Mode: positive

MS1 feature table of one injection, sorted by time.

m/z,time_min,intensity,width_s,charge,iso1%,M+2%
385.842,0.50,4.2e1,15,-,-,-
182.966,0.50,1.1e2,18,-,-,-
386.843,0.50,4.4e1,14,-,-,-
117.961,0.51,8.7e1,13,-,-,-
380.837,0.52,5.7e1,7,-,-,-
144.965,0.52,4.1e1,8,-,-,-
281.053,0.55,6.0e1,9,-,-,-
382.842,0.58,6.0e1,13,-,-,-
138.978,0.59,5.1e1,17,-,-,-
188.978,0.60,4.3e1,9,-,-,-
147.945,0.61,1.0e2,7,-,-,-
297.083,0.61,8.3e1,19,-,-,-
144.962,0.61,5.0e1,5,-,-,-
188.982,0.62,3.7e1,4,-,-,-
161.971,0.64,4.4e1,19,-,-,-
125.968,0.64,4.3e1,2,-,-,-
149.934,0.65,5.8e1,32,-,-,-
117.980,0.65,4.4e1,5,-,-,-
241.998,0.71,1.8e2,3,-,-,-
413.877,0.71,1.2e2,3,-,-,-
800.804,0.71,7.7e1,3,-,-,-
710.805,0.71,4.3e1,2,-,-,-
512.885,0.72,1.8e2,4,-,-,-
643.858,0.72,1.7e2,3,-,-,-
514.883,0.72,1.5e2,4,-,-,-
385.923,0.72,1.5e2,4,-,-,-
401.906,0.72,1.4e2,4,-,-,-
313.920,0.72,1.3e2,4,-,-,-
628.857,0.72,1.3e2,4,-,-,-
614.859,0.72,1.1e2,3,-,-,-
627.865,0.72,1.0e2,3,-,-,-
612.882,0.72,9.8e1,3,-,-,-
170.068,0.72,8.4e1,5,-,-,-
544.861,0.72,8.3e1,3,-,-,-
130.021,0.72,8.2e1,4,-,-,-
901.790,0.72,8.0e1,2,-,-,-
466.876,0.72,8.0e1,3,-,-,-
152.039,0.72,7.9e1,4,-,-,-
613.880,0.72,7.7e1,2,-,-,-
263.933,0.72,7.5e1,4,-,-,-
186.963,0.72,6.9e1,3,-,-,-
716.832,0.72,6.7e1,3,-,-,-
554.868,0.72,6.5e1,3,-,-,-
100.026,0.72,6.4e1,4,-,-,-
469.900,0.72,6.3e1,3,-,-,-
412.921,0.72,6.2e1,4,-,-,-
787.806,0.72,6.0e1,4,-,-,-
153.036,0.72,6.0e1,4,-,-,-
245.016,0.72,5.7e1,4,-,-,-
452.894,0.72,5.0e1,3,-,-,-
115.991,0.72,4.6e1,3,-,-,-
113.014,0.72,4.4e1,4,-,-,-
932.763,0.72,4.4e1,2,-,-,-
865.782,0.72,4.3e1,3,-,-,-
890.766,0.72,4.3e1,3,-,-,-
914.785,0.72,4.3e1,3,-,-,-
458.854,0.73,1.7e2,3,1,26,-
644.849,0.73,1.6e2,4,-,-,-
110.980,0.73,1.6e2,3,-,-,-
658.841,0.73,1.6e2,4,-,-,-
314.917,0.73,1.5e2,4,-,-,-
655.862,0.73,1.5e2,3,-,-,-
528.865,0.73,1.4e2,4,-,-,-
584.887,0.73,1.4e2,3,-,-,-
626.864,0.73,1.3e2,4,-,-,-
239.966,0.73,1.3e2,4,-,-,-
270.944,0.73,1.3e2,5,1,30,-
671.838,0.73,1.2e2,3,-,-,-
216.950,0.73,1.2e2,3,-,-,-
513.883,0.73,1.1e2,3,-,-,-
110.465,0.73,1.0e2,3,-,-,-
269.948,0.73,1.0e2,4,-,-,-
244.010,0.73,9.0e1,4,-,-,-
583.887,0.73,8.9e1,3,-,-,-
646.837,0.73,8.4e1,3,-,-,-
758.819,0.73,8.3e1,3,-,-,-
415.873,0.73,8.3e1,4,-,-,-
660.823,0.73,8.0e1,4,-,-,-
516.876,0.73,7.8e1,3,-,-,-
802.798,0.73,7.6e1,3,-,-,-
616.843,0.73,7.6e1,4,-,-,-
900.791,0.73,7.5e1,3,-,-,-
410.918,0.73,7.2e1,4,-,-,-
744.810,0.73,7.1e1,4,-,-,-
604.864,0.73,7.0e1,3,-,-,-
607.858,0.73,7.0e1,3,-,-,-
560.852,0.73,6.7e1,3,-,-,-
757.825,0.73,6.7e1,3,-,-,-
497.908,0.73,6.5e1,3,-,-,-
774.807,0.73,6.5e1,3,-,-,-
286.923,0.73,6.0e1,3,-,-,-
886.791,0.73,6.0e1,3,-,-,-
899.796,0.73,5.9e1,3,-,-,-
768.815,0.73,5.7e1,3,-,-,-
499.907,0.73,5.2e1,4,-,-,-
780.807,0.73,5.2e1,3,-,-,-
888.777,0.73,5.2e1,3,-,-,-
871.793,0.73,5.1e1,3,-,-,-
116.990,0.73,5.0e1,3,-,-,-
817.788,0.73,4.9e1,3,-,-,-
